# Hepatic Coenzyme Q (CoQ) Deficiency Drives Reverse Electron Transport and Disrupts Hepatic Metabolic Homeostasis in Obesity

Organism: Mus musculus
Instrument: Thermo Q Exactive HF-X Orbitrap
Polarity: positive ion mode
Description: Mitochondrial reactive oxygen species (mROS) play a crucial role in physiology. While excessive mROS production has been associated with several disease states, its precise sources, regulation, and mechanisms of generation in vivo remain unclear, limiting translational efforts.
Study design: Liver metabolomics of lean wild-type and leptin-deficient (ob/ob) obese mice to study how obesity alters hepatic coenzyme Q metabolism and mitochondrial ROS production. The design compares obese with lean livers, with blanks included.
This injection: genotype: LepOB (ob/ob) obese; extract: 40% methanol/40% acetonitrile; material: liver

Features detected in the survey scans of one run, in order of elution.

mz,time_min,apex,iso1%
500.147,7.30,1.9e4,-
257.073,7.30,1.8e4,-
147.104,7.30,1.7e4,-
236.910,7.30,1.6e4,-
171.076,7.30,1.5e4,-
129.969,7.30,1.5e4,-
252.144,7.32,1.3e5,16
389.257,7.32,6.7e4,-
144.951,7.32,6.7e4,-
236.916,7.32,6.2e4,-
437.100,7.32,4.3e4,-
365.105,7.32,4.3e4,-
358.368,7.32,3.8e4,-
289.008,7.32,2.9e4,-
120.983,7.32,2.4e4,-
229.034,7.32,2.0e4,-
196.885,7.32,1.9e4,-
451.100,7.32,1.8e4,-
103.937,7.32,1.7e4,-
84.031,7.32,1.6e4,-
397.039,7.32,1.5e4,-
213.022,7.34,1.7e5,-
145.979,7.34,1.3e5,-
267.026,7.34,1.1e5,-
225.016,7.34,5.9e4,-
267.885,7.34,5.9e4,-
145.015,7.34,4.8e4,-
189.010,7.34,3.5e4,-
172.988,7.34,2.9e4,-
278.938,7.34,2.7e4,-
273.043,7.34,2.6e4,-
145.046,7.34,2.3e4,-
140.107,7.34,2.2e4,-
103.937,7.34,1.5e4,-
189.073,7.34,1.4e4,-
276.940,7.37,1.1e5,-
322.847,7.37,6.0e4,-
381.073,7.37,5.9e4,-
147.013,7.37,3.2e4,-
246.998,7.37,3.1e4,-
435.077,7.37,2.3e4,-
173.991,7.37,1.5e4,-
253.015,7.39,7.2e4,-
101.060,7.39,3.5e4,-
312.969,7.39,2.5e4,-
465.056,7.39,2.4e4,-
196.154,7.39,2.2e4,-
228.996,7.39,1.8e4,-
207.149,7.39,1.4e4,-
616.194,7.41,3.3e4,-
171.993,7.41,3.1e4,-
318.987,7.41,2.8e4,-
302.160,7.41,2.8e4,-
169.127,7.41,2.5e4,-
464.117,7.41,2.1e4,-
290.988,7.41,2.1e4,-
187.957,7.41,1.7e4,-
187.004,7.41,1.7e4,-
170.097,7.41,1.4e4,-
298.064,7.43,1.1e5,-
705.246,7.43,5.7e4,-
280.007,7.43,3.3e4,-
343.004,7.43,3.2e4,-
280.177,7.43,3.0e4,-
345.002,7.43,2.9e4,-
239.082,7.43,1.6e4,-
329.005,7.43,1.4e4,-
125.000,7.45,8.2e4,-
324.846,7.45,7.4e4,-
320.032,7.45,7.3e4,-
378.060,7.45,6.5e4,-
240.181,7.45,4.6e4,-
324.056,7.45,3.5e4,-
322.030,7.45,3.4e4,-
342.113,7.45,3.4e4,-
442.126,7.45,2.8e4,-
286.918,7.45,2.5e4,-
288.916,7.45,2.5e4,-
149.060,7.45,2.4e4,-
470.125,7.45,2.3e4,-
616.228,7.45,2.2e4,-
243.134,7.45,2.1e4,-
98.985,7.45,2.1e4,-
384.077,7.45,2.0e4,-
189.998,7.45,2.0e4,-
211.181,7.45,1.7e4,-
275.945,7.45,1.4e4,-
336.087,7.47,1.8e5,-
184.073,7.47,1.7e5,-
259.107,7.47,1.6e5,-
362.095,7.47,1.3e5,-
356.078,7.47,1.3e5,-
302.074,7.47,1.1e5,-
198.974,7.47,9.2e4,-
316.163,7.47,7.0e4,-
559.178,7.47,4.5e4,-
326.844,7.47,4.2e4,-
86.097,7.47,4.1e4,-
281.089,7.47,4.1e4,-
360.124,7.47,4.1e4,-
